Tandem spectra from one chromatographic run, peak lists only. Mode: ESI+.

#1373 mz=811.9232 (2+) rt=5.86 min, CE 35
737.375	100
680.944	54
736.716	44
680.174	27
738.118	27
789.097	21
723.228	20
1166.515	16
666.947	15
794.544	14
1165.534	11
1223.546	9
1222.481	9
666.151	7
1066.487	7
793.765	6
802.617	5
1067.480	5
1065.370	4
1164.520	4
1167.565	4
995.446	3

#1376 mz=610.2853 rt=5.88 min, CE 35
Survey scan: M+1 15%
398.226	100
449.254	95
448.248	48
397.178	42
578.338	28
195.068	14
366.206	12
437.257	10
369.192	9
365.231	8
436.188	8
368.180	7
577.689	6
236.194	5
196.181	5
592.265	4
593.339	4
435.251	4
237.217	3
174.083	3
381.243	3

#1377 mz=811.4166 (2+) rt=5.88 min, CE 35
736.760	100
680.623	52
737.492	35
788.513	23
723.250	15
1165.454	15
666.229	15
1164.466	10
679.919	9
1222.554	9
1066.496	7
728.085	7
1166.486	6
794.057	5
793.361	4
1065.618	4
667.019	4
801.969	4
722.473	3
1223.538	3
995.378	3
994.367	3

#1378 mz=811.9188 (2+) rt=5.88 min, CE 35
737.502	100
680.931	50
736.792	44
788.932	28
680.198	22
1165.675	16
723.671	15
1166.593	14
794.419	9
802.669	9
666.932	9
666.219	8
722.872	8
1223.511	7
1066.370	7
1164.554	6
1222.635	6
728.965	5
1067.451	5
793.809	4
1167.659	4
995.385	3

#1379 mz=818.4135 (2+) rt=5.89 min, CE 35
786.543	100
680.059	54
736.354	50
777.935	38
1164.531	35
1165.586	21
736.975	19
1065.486	18
801.136	17
665.817	15
722.741	13
744.496	12
1221.501	12
994.388	10
1066.535	9
687.644	9
1358.599	8
808.457	8
472.377	7
727.673	6
441.943	6
642.342	5

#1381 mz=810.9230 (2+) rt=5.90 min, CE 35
736.552	100
680.068	63
788.046	20
1164.477	19
666.037	13
722.617	12
737.406	11
1065.449	10
793.134	9
1165.505	9
680.932	7
1221.519	7
1222.563	5
727.718	5
994.361	4
1066.477	4
995.358	3
788.904	3
308.260	3
1166.478	3
538.246	3
793.926	3

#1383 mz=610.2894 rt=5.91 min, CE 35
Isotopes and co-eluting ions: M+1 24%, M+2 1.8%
449.181	100
398.216	99
397.190	47
448.176	47
578.291	35
437.127	15
195.097	15
366.185	12
369.223	8
236.167	7
368.147	6
365.224	5
436.113	4
174.070	4
237.208	4
593.326	4
435.297	4
175.126	2
336.239	2
225.196	2
414.366	2
592.367	2

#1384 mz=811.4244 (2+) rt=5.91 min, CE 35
736.742	100
680.220	65
737.444	38
1165.489	22
788.525	21
722.825	18
680.987	16
1222.532	12
666.211	11
728.281	10
793.535	9
1066.514	8
1166.436	8
802.136	6
1164.561	6
723.578	5
995.463	4
1067.539	4
1065.439	4
666.930	4
308.318	4
1223.449	4

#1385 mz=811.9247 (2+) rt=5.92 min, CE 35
737.534	100
680.865	37
736.654	30
789.067	19
680.199	18
1166.520	13
666.951	13
723.201	13
1165.589	11
794.074	10
1223.529	7
681.488	6
1164.546	6
666.055	5
1067.433	4
1066.444	4
996.605	4
1065.565	4
724.167	3
995.554	3
1167.572	3
728.469	3

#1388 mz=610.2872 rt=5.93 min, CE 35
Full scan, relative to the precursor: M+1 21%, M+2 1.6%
449.226	100
398.283	94
448.230	49
397.254	42
578.184	32
195.116	14
437.274	12
366.214	12
369.214	8
436.246	8
236.159	6
196.032	6
368.245	5
365.312	5
435.060	4
593.269	4
237.243	4
592.368	4
367.089	4
349.369	3
561.062	3
224.202	2

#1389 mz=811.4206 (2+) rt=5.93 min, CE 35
736.811	100
680.380	62
737.456	31
788.461	28
1165.555	21
666.378	17
1164.528	12
723.124	11
1066.456	11
1222.557	9
794.084	9
1166.580	5
793.396	5
1065.420	4
1223.611	4
1221.563	4
995.534	3
727.793	3
308.237	3
538.175	3
722.467	3
1359.634	2

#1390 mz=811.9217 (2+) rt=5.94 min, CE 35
737.425	100
681.054	35
736.651	31
680.360	28
788.980	23
1166.502	14
723.500	12
1165.532	11
667.135	9
1223.526	7
794.439	7
1164.562	6
666.226	6
1222.699	5
1067.478	5
1066.516	5
793.762	5
728.693	4
996.439	4
995.423	3
722.747	3
802.295	3

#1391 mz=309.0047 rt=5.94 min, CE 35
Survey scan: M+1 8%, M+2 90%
281.017	100
245.035	88
266.977	42
203.056	23
246.005	17
280.041	12
210.023	11
202.061	11
243.968	11
265.975	10
208.989	8
174.909	6
282.060	5
176.136	5
181.066	3
268.051	3
239.081	2

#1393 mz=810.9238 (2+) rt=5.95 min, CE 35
736.298	100
736.974	78
680.026	74
788.175	31
1164.500	27
665.972	19
1165.545	13
723.021	12
722.401	12
680.909	10
1065.333	9
727.667	9
793.888	9
1221.483	8
793.173	6
801.542	6
994.328	5
1066.344	5
1222.551	4
308.338	3
728.475	3
780.104	3

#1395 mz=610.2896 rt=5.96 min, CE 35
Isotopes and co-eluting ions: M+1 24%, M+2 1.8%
398.250	100
449.219	96
448.232	63
397.228	51
578.242	39
195.107	16
437.232	13
366.235	13
436.173	9
369.311	9
365.258	9
236.223	8
368.217	7
196.149	7
592.283	5
237.178	5
593.240	4
435.212	3
224.122	3
174.151	3
577.272	3
349.257	3

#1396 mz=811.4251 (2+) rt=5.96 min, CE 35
736.772	100
680.211	53
737.485	36
788.544	25
1165.494	21
680.991	18
793.623	12
666.227	11
722.779	10
1164.424	8
1222.555	8
1066.451	7
723.447	6
1166.545	6
995.428	5
1065.452	4
802.186	4
666.913	4
1221.499	4
728.630	4
727.761	4
1223.620	3

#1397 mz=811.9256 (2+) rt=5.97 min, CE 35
737.176	100
680.933	41
789.007	19
737.950	19
680.218	18
1166.447	13
1165.470	9
723.452	8
666.202	7
794.537	7
666.987	7
793.819	6
1223.491	6
1167.558	5
802.594	4
1066.569	4
1222.724	4
722.731	4
728.283	4
1164.463	4
1067.451	4
995.337	3

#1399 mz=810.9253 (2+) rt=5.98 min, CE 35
736.567	100
680.057	52
1164.489	18
788.093	18
1165.578	11
722.417	11
793.054	9
665.810	7
737.467	7
1065.461	6
666.634	6
1221.563	5
681.048	5
801.604	4
994.408	4
727.705	4
723.296	4
1066.527	4
1222.704	4
793.952	4
1166.543	3
788.891	2

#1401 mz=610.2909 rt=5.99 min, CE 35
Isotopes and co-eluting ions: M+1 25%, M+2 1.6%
449.179	100
398.240	93
448.191	46
397.225	42
578.279	32
437.229	12
366.184	12
195.076	12
436.323	8
369.289	8
365.190	6
368.202	6
196.065	5
236.172	4
593.320	4
435.317	3
237.188	3
592.304	3
577.389	3
224.210	3
337.189	3
434.288	2

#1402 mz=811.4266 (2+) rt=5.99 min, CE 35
736.903	100
680.276	32
1165.452	16
788.338	13
680.965	12
666.628	7
722.725	6
1066.469	6
1164.483	6
794.186	6
1222.529	6
665.961	6
1166.371	5
737.826	5
728.121	5
789.139	4
793.396	3
995.344	3
1065.444	3
1221.673	3
723.528	3
308.181	2

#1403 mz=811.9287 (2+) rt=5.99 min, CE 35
737.486	100
736.715	41
680.817	34
788.872	21
680.176	18
723.207	15
1165.604	15
1166.484	14
794.125	12
667.024	11
789.539	8
681.469	8
666.233	8
1223.565	8
802.722	6
724.032	6
1222.609	6
1066.533	5
1067.523	5
1164.513	5
738.410	5
728.273	4

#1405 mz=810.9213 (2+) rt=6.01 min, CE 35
736.548	100
680.074	52
788.089	22
1164.433	16
666.011	13
737.365	11
1165.457	11
722.644	10
793.638	8
1065.425	7
1221.467	6
681.015	5
788.992	5
994.270	4
1222.455	4
1166.600	3
792.655	3
727.708	3
308.280	3
801.555	3
456.263	2
671.339	2

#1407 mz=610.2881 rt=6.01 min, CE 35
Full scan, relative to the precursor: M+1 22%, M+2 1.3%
449.251	100
398.272	82
448.209	46
397.256	39
578.278	33
195.140	13
366.201	13
437.215	10
369.238	8
196.065	7
436.203	6
435.253	6
365.175	6
368.174	5
236.161	5
593.245	4
237.265	4
592.218	3
337.291	3
577.464	3
224.162	2
349.206	2

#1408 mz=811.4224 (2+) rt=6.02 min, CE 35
736.747	100
680.239	61
737.412	56
788.663	35
681.009	23
1165.538	22
723.013	19
666.233	14
793.787	14
1164.476	10
1222.393	10
1066.468	8
727.974	6
1065.368	6
1166.474	6
1223.448	5
801.936	4
456.369	4
308.242	4
738.032	3
995.617	3
1221.435	3

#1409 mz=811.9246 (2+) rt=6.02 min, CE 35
737.534	100
736.825	63
680.940	51
680.157	31
788.863	27
1166.499	16
723.418	14
1165.575	11
666.955	9
793.902	9
1223.529	8
789.465	8
1067.561	8
794.779	7
1164.521	7
666.228	6
1222.514	6
1167.573	5
722.646	5
729.006	4
1221.570	4
1066.496	4

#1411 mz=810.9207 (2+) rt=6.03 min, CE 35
736.530	100
680.044	43
1164.512	16
787.768	12
665.998	12
737.410	11
722.613	10
793.216	10
788.558	9
1165.546	8
1221.541	8
680.936	6
1065.365	6
727.676	5
1222.608	5
994.501	3
801.628	3
794.129	2
1066.518	2

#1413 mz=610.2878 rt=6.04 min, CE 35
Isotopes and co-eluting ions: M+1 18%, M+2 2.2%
449.229	100
398.270	88
448.231	43
397.262	43
578.261	31
194.988	17
437.202	13
366.264	11
369.286	9
236.206	6
436.259	6
196.106	5
365.241	5
592.175	4
368.221	4
577.446	3
434.347	3
237.177	3
337.326	3
381.215	3
593.327	2
175.109	2

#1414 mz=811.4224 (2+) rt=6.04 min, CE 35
736.789	100
680.591	47
737.546	33
788.582	21
1165.553	18
666.240	14
723.012	11
679.903	11
1164.585	9
1066.469	9
793.962	9
1222.581	7
1166.605	6
728.548	5
793.170	4
727.776	4
722.323	4
995.510	4
308.187	3
1067.532	3
1065.400	3
667.062	3

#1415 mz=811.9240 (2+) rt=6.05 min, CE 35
737.451	100
680.934	42
736.669	31
788.829	19
680.219	18
1166.529	12
666.692	12
1165.560	12
723.557	10
794.208	8
1223.602	7
722.824	7
1066.504	5
1067.545	5
728.329	5
1164.454	4
789.618	4
802.658	4
1065.452	4
1167.569	4
1222.598	3
738.386	3

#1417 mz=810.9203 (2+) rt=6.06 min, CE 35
736.396	100
680.045	82
737.004	72
1164.456	31
722.630	25
788.044	25
666.042	23
1165.569	17
1221.492	13
1065.489	13
793.532	11
680.956	10
994.299	8
727.643	8
1222.468	7
995.404	4
1166.555	4
728.418	4
308.204	4
1066.404	4
801.277	4
788.868	4

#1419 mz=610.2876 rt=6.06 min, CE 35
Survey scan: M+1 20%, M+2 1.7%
449.193	100
398.237	92
448.224	50
397.187	41
578.290	29
195.171	14
437.286	13
366.281	13
369.307	9
436.243	8
236.185	8
196.087	7
365.202	6
368.240	5
593.343	5
577.386	4
237.243	4
592.339	3
337.188	3
348.189	3
434.345	2
224.252	2

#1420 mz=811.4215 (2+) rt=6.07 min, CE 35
736.769	100
680.264	53
737.470	37
1165.539	20
788.605	19
680.953	16
722.994	16
666.201	14
793.644	10
1164.502	8
1066.452	8
1222.494	6
802.182	5
1166.544	5
666.983	5
1065.362	4
787.975	4
727.701	3
1221.584	3
794.603	3
728.469	3
308.184	3

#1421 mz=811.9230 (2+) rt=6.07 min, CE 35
737.478	100
736.746	50
680.934	45
788.884	25
680.127	24
1166.502	16
723.506	16
666.985	12
1165.574	10
794.458	8
1223.514	8
722.801	8
666.143	7
1067.519	7
1164.610	7
793.774	7
1066.487	6
738.419	6
802.580	6
789.639	5
728.248	4
308.233	4

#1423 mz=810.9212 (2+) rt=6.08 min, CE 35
736.571	100
680.040	46
788.178	20
1164.502	17
737.468	11
666.051	11
722.627	9
1165.585	8
1065.420	6
1221.381	6
793.114	5
727.640	5
680.918	5
1222.520	4
793.858	4
994.450	3
1066.516	3
538.300	2

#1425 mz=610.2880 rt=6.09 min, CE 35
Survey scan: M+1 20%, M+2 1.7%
398.237	100
449.279	98
448.221	44
397.202	43
578.291	31
195.110	13
366.288	12
437.165	11
369.247	10
436.354	8
365.276	5
593.278	5
196.095	5
236.108	5
368.217	4
435.394	3
237.211	3
592.315	3
577.203	3
349.146	3
174.169	2
414.403	2

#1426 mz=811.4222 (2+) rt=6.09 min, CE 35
736.776	100
680.471	62
737.473	33
788.299	22
1165.483	18
722.773	13
793.638	13
666.138	13
679.831	10
1164.574	10
789.051	9
1222.596	9
1166.473	8
1066.466	8
723.475	6
728.014	6
666.864	6
794.469	5
995.430	5
1065.467	5
1221.713	5
681.440	3

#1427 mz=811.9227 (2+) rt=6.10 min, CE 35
737.471	100
680.957	58
736.744	44
789.022	29
680.156	25
1166.459	16
1165.453	15
794.136	15
666.995	14
723.482	11
666.203	9
1222.520	9
1223.533	9
1067.384	7
1066.498	7
722.737	6
802.461	6
1164.512	5
1167.499	5
728.107	4
738.468	3
1065.436	3

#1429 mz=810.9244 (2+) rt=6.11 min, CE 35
736.538	100
680.057	50
788.043	17
665.943	16
722.593	15
1164.495	15
737.476	13
1065.420	10
1165.452	9
1221.563	8
793.071	7
680.944	5
794.050	5
1066.623	4
994.438	4
666.963	4
1222.540	3
727.653	3
1166.579	3
788.958	3
456.283	2
779.265	2

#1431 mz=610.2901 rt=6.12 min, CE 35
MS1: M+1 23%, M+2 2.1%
449.232	100
398.214	88
448.205	43
578.278	34
397.220	34
366.273	13
195.080	12
437.239	11
369.324	8
436.163	7
365.274	7
236.221	6
196.162	5
368.230	5
593.262	4
592.333	3
237.276	3
174.119	2
435.256	2

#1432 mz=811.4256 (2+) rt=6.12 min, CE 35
737.042	100
680.520	45
788.523	19
736.348	15
679.919	15
1165.556	14
666.488	11
722.826	11
793.690	10
1164.610	10
1222.525	6
1066.432	5
1166.454	5
728.600	5
727.818	4
723.563	4
1221.560	3
801.887	3
1223.510	3
1067.459	3
1065.360	2
681.381	2

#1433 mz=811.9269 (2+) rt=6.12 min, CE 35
737.452	100
680.821	52
736.662	30
788.768	19
1166.523	15
723.213	12
794.110	12
666.670	12
680.057	12
1165.555	9
1223.557	7
789.513	6
728.592	6
1164.594	5
1066.555	5
1222.640	4
724.093	4
1067.520	4
738.434	3
1167.546	3
308.356	3
802.369	3

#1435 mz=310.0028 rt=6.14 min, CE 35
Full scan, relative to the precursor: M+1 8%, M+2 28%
282.033	100
246.082	63
267.938	43
244.031	31
204.089	19
201.974	9
247.084	7
177.008	6
208.042	6
245.028	4
209.132	4
211.104	4
239.890	3
224.912	3
210.105	3
175.065	3

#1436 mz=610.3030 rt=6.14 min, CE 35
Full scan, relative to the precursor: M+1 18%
449.226	100
398.240	93
448.212	62
397.216	48
578.257	33
195.133	16
366.282	13
437.286	11
436.220	10
369.217	9
368.230	8
365.243	7
196.141	6
236.121	5
593.255	4
592.209	4
435.216	3
237.158	3
577.304	3
174.132	3
224.075	3
337.333	2

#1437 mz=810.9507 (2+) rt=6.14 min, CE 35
736.313	100
736.990	89
679.743	50
680.435	45
1164.501	32
722.485	27
788.490	23
665.914	21
1165.430	19
1065.442	15
1221.512	11
793.644	10
787.825	10
1222.497	9
1066.557	9
727.670	8
792.754	6
801.489	6
1166.400	5
666.857	5
308.248	5
723.458	4

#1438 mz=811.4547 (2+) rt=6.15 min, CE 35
736.934	100
680.203	39
722.971	17
788.476	17
680.969	14
1165.533	13
666.223	10
793.794	9
728.226	8
802.248	6
1066.364	6
1164.565	6
1222.528	5
995.481	5
1166.501	5
737.939	4
1221.376	4
308.172	3
1223.578	3
667.144	2

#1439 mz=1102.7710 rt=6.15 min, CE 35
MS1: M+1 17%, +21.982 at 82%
666.356	100
665.287	78
1084.512	54
648.201	35
486.264	25
1044.498	23
485.259	23
647.430	21
893.397	19
607.395	11
971.378	11
608.386	10
892.259	9
746.470	8
891.410	8
1043.722	8
357.217	7
989.218	6
340.232	6
504.331	6
537.197	6
339.265	6

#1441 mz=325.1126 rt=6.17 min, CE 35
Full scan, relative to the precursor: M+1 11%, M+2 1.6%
288.773	100
271.044	27
162.937	13
258.854	12
253.062	9
144.988	8
127.154	7
307.170	4
247.180	3
223.144	3
216.847	2

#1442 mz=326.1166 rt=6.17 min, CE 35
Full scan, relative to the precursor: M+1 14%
289.989	100
282.177	33
271.871	30
289.257	18
254.053	13
259.884	12
164.021	10
162.940	10
146.071	5
248.136	5
218.050	4
258.784	4
308.133	3
144.995	3
262.176	3
127.073	3

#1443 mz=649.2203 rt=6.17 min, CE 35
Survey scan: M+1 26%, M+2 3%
325.036	100
288.847	21
486.380	9
271.208	7
485.744	6
253.118	4
223.098	4
487.003	3
450.930	3
299.332	3
247.075	2

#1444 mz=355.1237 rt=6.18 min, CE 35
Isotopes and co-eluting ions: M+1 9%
299.294	100
266.906	61
337.127	59
310.349	25
331.151	23
126.025	10
235.219	10

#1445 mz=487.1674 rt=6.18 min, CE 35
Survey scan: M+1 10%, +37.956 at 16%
324.996	100
288.805	25
271.113	10
306.853	7
162.963	6
458.909	4
431.258	4
470.217	4
145.034	3
252.938	3
259.126	2
446.144	2
450.938	2
358.233	2

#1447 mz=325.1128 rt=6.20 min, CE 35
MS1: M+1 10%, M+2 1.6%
288.848	100
271.130	27
288.193	16
162.883	13
259.102	10
252.975	9
145.095	9
127.008	8
307.024	7
258.277	5
222.986	4
247.014	3
217.027	3
199.043	2

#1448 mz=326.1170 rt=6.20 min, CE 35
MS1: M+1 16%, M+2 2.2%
289.990	100
272.096	33
289.215	24
282.077	15
260.003	14
163.991	10
308.091	10
127.084	7
162.914	7
254.044	6
146.136	6
145.146	6
128.114	5
200.113	3
259.089	3
269.294	2
217.828	2
211.973	2

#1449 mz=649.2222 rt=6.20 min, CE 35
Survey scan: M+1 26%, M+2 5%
324.923	100
288.840	29
271.034	13
486.945	5
252.870	5
486.046	3
259.049	3
241.038	3
222.952	3
216.995	3

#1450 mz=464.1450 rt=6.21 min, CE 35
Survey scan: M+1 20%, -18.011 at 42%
325.037	100
445.915	71
284.032	40
289.073	23
302.119	20
271.012	8
163.064	4
259.025	4
144.957	4
253.083	3
307.058	3
223.116	2

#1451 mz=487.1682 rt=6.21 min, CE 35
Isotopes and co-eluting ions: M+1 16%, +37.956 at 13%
325.067	100
288.810	41
360.286	13
441.207	11
271.152	10
450.929	8
459.229	6
425.414	5
468.868	5
287.314	5
454.911	5
241.131	5
220.231	4
468.144	3
176.174	3
299.052	3
469.559	3
177.050	3
428.375	3
150.958	3
431.293	2
165.186	2

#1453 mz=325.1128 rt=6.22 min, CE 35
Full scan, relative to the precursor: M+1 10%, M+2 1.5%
288.852	100
270.972	29
258.803	14
162.938	12
253.071	11
145.112	9
127.029	7
306.963	6
247.118	3
223.126	3
216.891	3
199.112	2

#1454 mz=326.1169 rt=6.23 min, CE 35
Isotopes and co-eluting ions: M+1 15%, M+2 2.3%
289.865	100
272.036	23
282.124	14
259.945	10
288.886	8
163.931	7
163.006	6
307.961	6
254.024	6
259.027	5
127.063	4
224.213	4
128.086	3
144.987	3
269.091	3
241.950	3

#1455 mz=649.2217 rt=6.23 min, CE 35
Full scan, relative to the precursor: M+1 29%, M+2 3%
324.954	100
288.688	23
253.028	11
258.952	9
487.308	7
270.987	6
223.127	4
289.292	4
210.140	4
247.215	4
189.236	3
513.512	3
193.126	3
450.164	3
240.922	2

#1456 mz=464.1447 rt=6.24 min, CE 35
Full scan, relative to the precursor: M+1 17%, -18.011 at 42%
324.941	100
445.912	71
284.042	36
301.980	36
288.976	20
271.094	8
288.308	7
162.863	5
253.068	4
145.049	3
307.187	2

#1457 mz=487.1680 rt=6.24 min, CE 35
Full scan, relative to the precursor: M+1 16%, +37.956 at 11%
325.044	100
451.320	12
289.082	10
199.206	8
270.881	6
389.226	5
472.324	5
222.892	4
217.277	4
253.194	4
331.190	3
396.820	3
469.271	3
431.149	3
338.061	3
163.201	3
179.950	3
176.858	3
280.988	2
323.716	2

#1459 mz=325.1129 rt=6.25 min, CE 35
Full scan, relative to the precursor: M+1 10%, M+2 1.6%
288.841	100
271.004	25
162.975	14
258.966	13
252.969	9
144.999	8
307.047	7
127.066	6
247.131	4
258.037	3
223.050	3
216.988	2

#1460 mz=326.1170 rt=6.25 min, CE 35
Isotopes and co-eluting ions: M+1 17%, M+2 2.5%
290.035	100
272.054	32
289.262	24
281.950	16
308.125	12
163.149	9
223.938	8
164.101	7
260.001	7
269.866	6
254.171	6
127.096	4
146.072	4
128.030	3
193.882	3
145.007	3
225.956	2

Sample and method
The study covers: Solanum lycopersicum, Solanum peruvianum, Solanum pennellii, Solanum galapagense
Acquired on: LTQ-FT (Thermo Fisher Scientific)
Sample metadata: tissue: fruit; cultivar: Micro-Tom; organism: Solanum lycopersicum
Project: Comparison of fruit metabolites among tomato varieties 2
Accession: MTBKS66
